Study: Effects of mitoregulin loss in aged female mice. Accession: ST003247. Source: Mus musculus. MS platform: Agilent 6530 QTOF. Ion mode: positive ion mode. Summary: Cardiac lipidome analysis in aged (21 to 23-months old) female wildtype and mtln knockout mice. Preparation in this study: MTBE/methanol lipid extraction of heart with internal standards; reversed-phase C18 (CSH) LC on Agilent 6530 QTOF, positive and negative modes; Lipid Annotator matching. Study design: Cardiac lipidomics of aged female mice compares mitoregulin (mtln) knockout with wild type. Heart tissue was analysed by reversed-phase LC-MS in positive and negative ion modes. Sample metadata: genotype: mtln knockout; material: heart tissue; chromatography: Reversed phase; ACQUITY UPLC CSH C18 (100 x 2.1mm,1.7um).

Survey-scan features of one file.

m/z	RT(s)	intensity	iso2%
1102.978	881	3.5e3	-
1116.995	881	3.2e3	-
888.846	882	2.3e4	-
548.506	882	1.1e4	-
872.779	882	4.5e3	-
818.801	882	3.7e3	-
865.809	882	2.6e3	-
792.780	882	2.3e3	-
1084.934	882	1.9e3	-
793.765	882	1.6e3	-
647.462	882	1.2e4	13
764.578	882	9.9e3	-
1078.980	882	7.0e3	-
391.286	882	4.6e3	-
794.789	882	3.5e3	-
844.808	882	3.0e3	-
768.769	882	1.9e3	-
1034.922	883	2.1e4	-
914.859	883	1.2e4	-
1092.990	883	6.6e3	-
855.758	883	2.6e3	-
1445.160	883	2.2e3	-
1211.118	883	2.0e3	-
996.901	884	9.9e3	-
1020.905	884	9.3e3	-
1048.960	884	7.0e3	-
1074.980	884	3.9e3	-
896.799	884	3.1e3	-
1046.932	884	3.0e3	-
1086.968	884	1.9e3	-
937.839	885	8.1e3	-
1022.926	885	7.7e3	-
1091.937	885	6.5e3	-
1179.033	885	4.7e3	-
1178.028	885	2.6e3	-
1153.021	885	2.4e3	-
953.862	885	2.3e3	-
1192.052	885	2.1e3	-
1100.995	885	2.0e3	-
992.929	885	2.0e4	-
